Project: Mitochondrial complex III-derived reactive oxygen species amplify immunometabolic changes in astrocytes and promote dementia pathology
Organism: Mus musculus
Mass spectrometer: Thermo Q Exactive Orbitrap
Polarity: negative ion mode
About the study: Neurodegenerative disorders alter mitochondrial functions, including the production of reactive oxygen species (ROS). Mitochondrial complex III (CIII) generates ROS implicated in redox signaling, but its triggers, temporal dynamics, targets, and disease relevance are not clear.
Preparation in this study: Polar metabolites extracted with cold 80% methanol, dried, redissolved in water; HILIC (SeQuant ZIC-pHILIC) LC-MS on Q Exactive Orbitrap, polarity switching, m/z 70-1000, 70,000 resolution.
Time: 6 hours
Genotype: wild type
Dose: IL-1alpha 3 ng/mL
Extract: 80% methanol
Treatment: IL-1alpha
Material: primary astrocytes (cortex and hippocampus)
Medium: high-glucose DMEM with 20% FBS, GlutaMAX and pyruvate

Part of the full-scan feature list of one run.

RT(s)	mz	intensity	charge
653	194.906	2.2e5	-
653	197.055	2.2e5	-
653	167.947	2.2e5	-
653	336.898	2.2e5	-
653	300.039	2.1e5	-
653	104.063	2.1e5	-
653	311.965	2.0e5	-
653	348.086	1.9e5	-
653	135.945	1.9e5	-
653	416.178	1.8e5	-
653	208.009	1.7e5	-
653	169.944	1.4e5	-
653	487.050	1.4e5	-
653	140.913	1.4e5	-
653	188.092	1.3e5	-
653	180.087	1.3e5	-
653	161.981	1.2e5	-
653	182.012	1.2e5	-
653	142.910	1.1e5	-
653	391.076	1.1e5	-
653	215.044	1.1e5	-
653	287.911	1.1e5	-
653	411.088	1.1e5	-
653	269.014	1.1e5	-
653	380.085	1.0e5	-
653	218.049	1.0e5	-
653	339.086	9.9e4	-
653	110.001	9.7e4	-
653	303.996	9.5e4	-
653	154.947	9.3e4	-
653	315.904	9.2e4	-
653	137.892	9.2e4	-
653	334.055	8.8e4	-
653	298.028	8.4e4	-
653	287.981	8.0e4	-
653	127.076	7.9e4	-
653	140.071	7.8e4	-
653	407.123	7.8e4	-
653	137.940	7.8e4	-
653	286.069	7.7e4	-
653	263.124	7.7e4	-
653	155.059	7.6e4	-
653	206.049	7.1e4	-
653	173.957	7.1e4	-
653	369.971	6.5e4	-
653	347.102	6.4e4	-
653	248.054	6.3e4	-
653	159.845	6.2e4	-
653	381.097	6.2e4	-
653	169.098	6.2e4	-
653	99.926	6.2e4	-
653	219.045	6.0e4	-
653	254.882	4.9e4	-
653	580.163	4.8e4	-
654	451.086	1.5e5	-
654	161.842	7.6e4	-
656	274.004	3.4e5	-
656	332.058	2.5e5	-
656	156.912	2.5e5	-
656	95.976	2.4e5	-
656	217.048	1.9e5	-
656	329.965	1.5e5	-
656	152.883	1.4e5	-
656	293.099	1.4e5	-
656	162.077	1.2e5	-
656	150.886	1.2e5	-
656	190.039	1.2e5	-
656	331.962	1.1e5	-
656	164.002	1.0e5	-
656	158.910	9.7e4	-
656	256.919	8.3e4	-
656	170.997	7.9e4	-
656	110.899	7.5e4	-
656	259.958	6.9e4	-
656	216.045	6.4e4	-
656	273.010	6.0e4	-
656	509.044	5.4e4	-
656	163.978	4.6e4	-
656	89.044	4.0e4	-
656	242.103	3.8e4	-
658	376.101	2.9e5	-
658	267.024	2.8e5	-
658	163.991	1.9e5	-
658	201.952	1.9e5	-
658	379.100	1.4e5	-
658	245.052	1.4e5	-
658	231.027	1.2e5	-
658	269.021	1.2e5	-
658	273.101	1.0e5	-
658	161.064	8.1e4	-
658	278.000	7.8e4	-
658	187.097	7.1e4	-
658	129.030	6.4e4	-
658	425.070	6.3e4	-
658	157.036	6.0e4	-
658	174.829	5.5e4	-
658	215.092	3.4e4	-
659	99.009	1.4e5	-
660	272.054	3.1e5	-
660	303.083	2.8e5	-
